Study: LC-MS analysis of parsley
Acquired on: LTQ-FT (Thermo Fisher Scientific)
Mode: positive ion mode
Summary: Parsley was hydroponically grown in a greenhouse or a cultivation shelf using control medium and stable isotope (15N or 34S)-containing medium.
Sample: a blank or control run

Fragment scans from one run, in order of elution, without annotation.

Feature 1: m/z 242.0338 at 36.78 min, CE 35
vs over 60%: 200.8799 | s 25 to 60%: 223.2186 | m 5 to 25%: 121.0944, 205.2198, 123.0443, 81.0583, 149.1670, 108.9468, 210.0655, 197.0401, 206.1037, 188.2200, 170.9787, 182.2049, 126.8444, 185.2062, 179.0335, 186.2160

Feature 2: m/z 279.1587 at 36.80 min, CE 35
vs over 60%: 204.9478 | s 25 to 60%: 149.0321 | m 5 to 25%: 261.1162

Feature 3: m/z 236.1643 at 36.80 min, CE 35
vs over 60%: 165.9988 | m 5 to 25%: 151.0953

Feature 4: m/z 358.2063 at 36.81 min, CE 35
vs over 60%: 341.1839

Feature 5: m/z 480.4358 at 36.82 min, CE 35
vs over 60%: 463.2144, 438.4949 | s 25 to 60%: 228.0295, 434.2146, 187.0544 | m 5 to 25%: 421.1154, 441.8048, 392.3245, 408.3027, 443.9581, 383.2458

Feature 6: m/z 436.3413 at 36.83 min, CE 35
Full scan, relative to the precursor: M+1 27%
vs over 60%: 391.0152

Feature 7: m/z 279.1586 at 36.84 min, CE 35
vs over 60%: 149.0119 | m 5 to 25%: 166.8872, 261.1667, 237.1643, 251.2477, 243.2400

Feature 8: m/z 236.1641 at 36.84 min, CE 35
vs over 60%: 166.0168 | m 5 to 25%: 151.0797

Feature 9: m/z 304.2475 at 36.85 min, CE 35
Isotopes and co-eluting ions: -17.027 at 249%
vs over 60%: 262.7613, 286.8976 | s 25 to 60%: 285.9690 | m 5 to 25%: 259.1238, 258.1349, 241.0876, 263.9176, 281.0292, 199.0829, 243.2914 | w up to 5%: 231.9673

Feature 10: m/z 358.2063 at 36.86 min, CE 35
vs over 60%: 341.1348

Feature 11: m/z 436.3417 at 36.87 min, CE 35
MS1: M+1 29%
vs over 60%: 390.9835

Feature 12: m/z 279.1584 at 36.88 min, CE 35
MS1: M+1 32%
vs over 60%: 204.8568 | s 25 to 60%: 149.0698 | m 5 to 25%: 261.0592

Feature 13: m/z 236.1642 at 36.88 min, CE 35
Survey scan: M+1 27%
vs over 60%: 166.0305 | m 5 to 25%: 151.0468

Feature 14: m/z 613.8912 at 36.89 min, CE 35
vs over 60%: 595.3260, 568.4187, 500.0904 | s 25 to 60%: 502.0616, 511.5294, 223.0468, 575.9202, 597.4954, 373.6911 | m 5 to 25%: 452.2780, 534.2643, 567.1670, 598.4686, 570.4786, 355.9526

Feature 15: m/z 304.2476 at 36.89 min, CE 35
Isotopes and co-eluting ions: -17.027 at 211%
vs over 60%: 286.8716, 286.1808, 262.9641 | s 25 to 60%: 241.1539 | m 5 to 25%: 258.0338, 259.2332, 281.0031, 268.3305, 141.0498, 263.9038, 113.0471, 260.9458, 199.1152, 218.1043 | w up to 5%: 217.1497

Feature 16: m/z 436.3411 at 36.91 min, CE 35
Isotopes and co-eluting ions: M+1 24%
vs over 60%: 390.9872 | m 5 to 25%: 148.9997

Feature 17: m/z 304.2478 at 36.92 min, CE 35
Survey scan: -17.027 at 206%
vs over 60%: 286.9043, 286.2165, 262.9437 | m 5 to 25%: 258.1546, 241.1156, 227.9132, 132.9467, 111.0462, 199.0739, 263.7738, 204.0888, 289.0795 | w up to 5%: 134.0092, 169.8291, 247.9925

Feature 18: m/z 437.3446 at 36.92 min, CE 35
vs over 60%: 392.0777 | m 5 to 25%: 391.1621, 419.1074

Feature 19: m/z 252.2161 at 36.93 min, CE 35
vs over 60%: 207.1219 | s 25 to 60%: 210.9309 | m 5 to 25%: 234.0791, 235.1838, 229.0108 | w up to 5%: 206.1317

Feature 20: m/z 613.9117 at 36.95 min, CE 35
vs over 60%: 550.5103, 472.3036, 595.8326 | s 25 to 60%: 381.2353, 577.2504, 359.2950, 458.8558, 547.0665

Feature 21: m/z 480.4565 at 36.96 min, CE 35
vs over 60%: 406.1160, 439.0602 | s 25 to 60%: 465.9996, 219.0400, 272.1507, 380.4071, 419.7307, 461.7827, 446.1891 | m 5 to 25%: 392.7695

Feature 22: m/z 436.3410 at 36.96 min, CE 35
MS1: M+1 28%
vs over 60%: 392.0608 | m 5 to 25%: 390.9590, 420.0497 | w up to 5%: 261.1189, 367.4218

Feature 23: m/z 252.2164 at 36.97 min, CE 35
vs over 60%: 207.1173 | s 25 to 60%: 211.0924 | m 5 to 25%: 233.9827, 228.9930 | w up to 5%: 237.0695

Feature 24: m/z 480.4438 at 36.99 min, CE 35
vs over 60%: 444.1249, 463.3107 | s 25 to 60%: 373.1028, 399.1264, 455.9700, 395.0622, 462.2353, 369.0739, 358.8761 | m 5 to 25%: 445.2827, 355.1211, 400.3435

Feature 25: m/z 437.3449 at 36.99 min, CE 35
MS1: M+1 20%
vs over 60%: 392.0880 | m 5 to 25%: 390.8879, 421.2395 | w up to 5%: 419.3974

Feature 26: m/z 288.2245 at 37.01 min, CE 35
vs over 60%: 224.9753, 271.2697, 270.0137, 246.9246 | s 25 to 60%: 176.9134, 242.1052, 253.1715, 245.0061, 183.1771 | m 5 to 25%: 188.0211, 243.0212, 125.0396, 174.9179, 194.1315, 230.1383, 169.1767, 97.0388, 246.1003

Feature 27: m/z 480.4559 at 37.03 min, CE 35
vs over 60%: 438.7582, 462.9842, 451.8999 | s 25 to 60%: 421.1340, 304.1376, 369.3635, 283.1785, 235.0462

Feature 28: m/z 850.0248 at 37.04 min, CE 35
vs over 60%: 813.8773, 790.6749, 832.1477 | s 25 to 60%: 347.2900

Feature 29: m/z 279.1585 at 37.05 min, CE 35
vs over 60%: 205.9366 | s 25 to 60%: 165.0013, 128.1127 | m 5 to 25%: 262.0232, 148.8651, 262.9834, 87.9751, 265.0820, 168.0231, 234.9024, 238.9767, 249.0920, 217.2373, 149.9204, 245.2065, 192.9464, 236.0367, 256.9862

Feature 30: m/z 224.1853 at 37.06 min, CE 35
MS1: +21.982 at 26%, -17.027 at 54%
vs over 60%: 207.0629, 182.9372 | m 5 to 25%: 208.0534 | w up to 5%: 200.7988

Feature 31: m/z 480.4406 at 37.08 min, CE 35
vs over 60%: 462.0649, 462.9581, 467.1468 | s 25 to 60%: 234.2504, 434.0269, 456.4521, 435.7004, 434.9968, 424.8899, 135.1410, 191.0252 | m 5 to 25%: 283.1955, 444.3283, 445.0099, 319.2771, 324.1979, 399.0791, 438.0869

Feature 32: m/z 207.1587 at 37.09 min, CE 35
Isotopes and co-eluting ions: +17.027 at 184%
vs over 60%: 151.0648 | s 25 to 60%: 132.9837, 145.0558 | m 5 to 25%: 88.9753, 189.1365

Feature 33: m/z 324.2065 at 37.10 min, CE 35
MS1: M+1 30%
vs over 60%: 268.1566

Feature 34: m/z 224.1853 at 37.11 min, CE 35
vs over 60%: 207.0690, 182.8715 | m 5 to 25%: 206.1768, 208.0013 | w up to 5%: 200.8952

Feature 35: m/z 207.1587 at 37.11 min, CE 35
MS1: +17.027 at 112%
vs over 60%: 150.9467 | s 25 to 60%: 133.0208 | m 5 to 25%: 144.9406, 88.9203, 189.0826

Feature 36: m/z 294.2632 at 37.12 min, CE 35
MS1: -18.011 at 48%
vs over 60%: 248.9306 | w up to 5%: 253.0087, 275.9400, 231.1013, 276.8603

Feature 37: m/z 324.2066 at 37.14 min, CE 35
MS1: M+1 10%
vs over 60%: 268.1646 | w up to 5%: 278.9512

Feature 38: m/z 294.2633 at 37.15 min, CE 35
vs over 60%: 249.0372

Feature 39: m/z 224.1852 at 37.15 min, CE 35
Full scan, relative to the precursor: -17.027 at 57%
vs over 60%: 206.9868, 182.8491 | m 5 to 25%: 208.0406, 200.8182

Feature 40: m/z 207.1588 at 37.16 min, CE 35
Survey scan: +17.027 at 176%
vs over 60%: 150.9949 | s 25 to 60%: 133.0806, 145.0223, 89.0091 | m 5 to 25%: 189.0843

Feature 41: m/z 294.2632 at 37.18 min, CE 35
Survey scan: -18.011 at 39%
vs over 60%: 249.0266

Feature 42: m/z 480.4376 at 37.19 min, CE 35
vs over 60%: 462.0342 | s 25 to 60%: 438.8915, 295.0764, 267.3170 | m 5 to 25%: 169.0797, 417.7637, 463.0029, 418.9318, 442.1474, 438.0109, 381.6915, 460.3598, 359.3347

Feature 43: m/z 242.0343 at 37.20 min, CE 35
vs over 60%: 200.8193 | s 25 to 60%: 224.1803 | m 5 to 25%: 223.1287, 123.0214, 184.9500, 121.0202, 205.0285, 109.0828, 210.1487, 142.8536, 218.7776 | w up to 5%: 95.0092, 166.9397, 95.9705, 107.0336

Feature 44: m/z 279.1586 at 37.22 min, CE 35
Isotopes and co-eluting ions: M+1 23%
vs over 60%: 204.9036 | s 25 to 60%: 149.0295 | m 5 to 25%: 261.1505, 166.8761

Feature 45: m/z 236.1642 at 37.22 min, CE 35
vs over 60%: 166.0136 | m 5 to 25%: 150.9709

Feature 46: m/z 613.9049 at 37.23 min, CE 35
vs over 60%: 271.1011, 576.1608, 591.4716, 355.2900 | s 25 to 60%: 578.9623, 357.2064, 269.9127, 585.1458, 604.7722 | m 5 to 25%: 531.9180, 282.2433, 567.7150, 282.9685, 386.7232

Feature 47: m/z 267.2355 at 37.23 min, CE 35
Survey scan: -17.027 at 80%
vs over 60%: 249.2719 | s 25 to 60%: 234.9972, 250.2532 | m 5 to 25%: 231.1512, 251.0767, 209.0824, 239.1060, 210.8948, 97.0906, 221.0201, 137.0444, 99.0032, 122.9921, 225.0521, 207.2475, 151.0029, 155.1490, 205.1128

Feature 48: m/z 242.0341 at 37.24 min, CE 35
vs over 60%: 200.9600, 224.2554, 223.2377 | s 25 to 60%: 121.0229, 205.2474 | m 5 to 25%: 206.1445, 134.9599, 196.9636, 122.8820, 225.2455, 87.1080, 171.0927, 196.0446, 163.0612, 165.0995, 81.1173, 123.9308, 210.1335

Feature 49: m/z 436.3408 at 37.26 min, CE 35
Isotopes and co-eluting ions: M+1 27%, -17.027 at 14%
vs over 60%: 391.0270

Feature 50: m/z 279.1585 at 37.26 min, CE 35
vs over 60%: 204.8835 | s 25 to 60%: 148.9921 | m 5 to 25%: 261.1745, 166.8321

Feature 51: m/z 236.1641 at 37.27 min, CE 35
vs over 60%: 166.0299 | m 5 to 25%: 151.0362

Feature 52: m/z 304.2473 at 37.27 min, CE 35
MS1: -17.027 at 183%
vs over 60%: 262.8363, 286.9744, 286.0976 | m 5 to 25%: 240.9783, 267.7360, 199.1285, 197.1932, 245.1549, 262.1874, 274.7190, 276.1545, 295.2801 | w up to 5%: 269.0685, 280.8496, 263.7202, 259.8875, 251.1400

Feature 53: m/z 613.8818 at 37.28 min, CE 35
vs over 60%: 596.0375, 596.6740, 586.7079 | s 25 to 60%: 357.1091, 500.1052, 597.3057, 497.4858, 486.2047, 567.0338, 526.4026, 223.2846, 359.8047

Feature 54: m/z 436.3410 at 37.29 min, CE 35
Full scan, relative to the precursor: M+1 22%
vs over 60%: 391.0969 | m 5 to 25%: 390.4481

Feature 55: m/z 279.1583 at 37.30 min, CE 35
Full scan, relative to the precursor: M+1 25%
vs over 60%: 204.8854 | s 25 to 60%: 148.9507 | m 5 to 25%: 167.0602

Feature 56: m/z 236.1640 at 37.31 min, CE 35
vs over 60%: 166.0110 | m 5 to 25%: 150.9739

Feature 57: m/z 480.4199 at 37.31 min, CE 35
vs over 60%: 463.2205, 464.5416 | s 25 to 60%: 422.2858, 420.1886, 295.2779, 461.9257, 379.1305, 417.2659 | m 5 to 25%: 402.8498, 419.1339

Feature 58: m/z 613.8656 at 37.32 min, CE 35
vs over 60%: 351.2111, 567.9439, 526.0764 | s 25 to 60%: 470.5291, 357.8759, 304.1894, 570.0629, 220.7734

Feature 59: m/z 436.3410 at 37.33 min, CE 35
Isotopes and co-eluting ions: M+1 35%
vs over 60%: 391.1548 | w up to 5%: 149.0474

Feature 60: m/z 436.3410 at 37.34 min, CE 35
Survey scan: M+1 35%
vs over 60%: 392.1523 | s 25 to 60%: 391.4674 | m 5 to 25%: 424.9973, 418.8637, 361.3678

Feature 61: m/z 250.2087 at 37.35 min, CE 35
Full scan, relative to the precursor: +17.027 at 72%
vs over 60%: 174.0141, 208.9486 | s 25 to 60%: 232.1607, 172.8232, 233.0484, 115.0364, 136.0196, 116.0021 | m 5 to 25%: 179.9963, 117.1592, 226.9188, 175.9323, 203.9853, 215.2549, 133.0892, 118.0594, 193.8881

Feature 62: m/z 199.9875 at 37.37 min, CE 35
vs over 60%: 158.8691 | m 5 to 25%: 182.0503, 183.0278

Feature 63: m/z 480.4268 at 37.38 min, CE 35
vs over 60%: 378.4572, 372.1910, 462.3820, 434.4136 | s 25 to 60%: 381.9108, 205.0683, 399.3759, 420.2860, 328.1971, 396.8744, 444.2982 | m 5 to 25%: 149.0160, 379.7921

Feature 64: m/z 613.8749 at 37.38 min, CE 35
vs over 60%: 358.1506 | s 25 to 60%: 596.3102, 302.4590, 554.2064

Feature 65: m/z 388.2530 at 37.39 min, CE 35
vs over 60%: 371.2610

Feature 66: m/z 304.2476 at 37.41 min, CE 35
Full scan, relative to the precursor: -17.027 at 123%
vs over 60%: 262.9666, 286.9388 | s 25 to 60%: 286.0834, 259.0887 | m 5 to 25%: 241.1144, 257.9724, 283.3238, 244.1416, 280.7869, 232.2692, 242.0263, 198.9753, 248.0840 | w up to 5%: 224.9045, 163.1573

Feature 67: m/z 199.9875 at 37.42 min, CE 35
vs over 60%: 158.8998

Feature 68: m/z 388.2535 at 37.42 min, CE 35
vs over 60%: 371.3030

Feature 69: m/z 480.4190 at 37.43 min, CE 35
vs over 60%: 462.1187 | m 5 to 25%: 359.3774, 352.2026, 385.0319, 462.9737, 445.1372, 421.4883, 434.7970, 178.9788, 439.8662, 465.0198, 325.1517 | w up to 5%: 403.3087, 345.7922, 470.8944

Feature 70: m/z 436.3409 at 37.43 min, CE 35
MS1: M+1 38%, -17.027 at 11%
vs over 60%: 391.9807 | s 25 to 60%: 391.2639 | w up to 5%: 149.0540

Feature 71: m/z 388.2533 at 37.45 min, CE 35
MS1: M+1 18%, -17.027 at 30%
vs over 60%: 371.1980

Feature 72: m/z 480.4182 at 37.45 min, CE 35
vs over 60%: 439.0181, 435.3855 | s 25 to 60%: 462.0738, 175.0384, 399.4005, 439.9044, 426.2998, 381.8248, 444.0471, 452.6854 | m 5 to 25%: 463.2982, 420.1509, 242.0631, 421.9254

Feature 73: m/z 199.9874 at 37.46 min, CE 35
vs over 60%: 158.8342 | w up to 5%: 182.0135

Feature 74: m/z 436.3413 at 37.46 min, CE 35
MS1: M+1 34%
vs over 60%: 392.1260 | m 5 to 25%: 390.9724, 419.0648, 149.0359, 427.9439 | w up to 5%: 419.6927
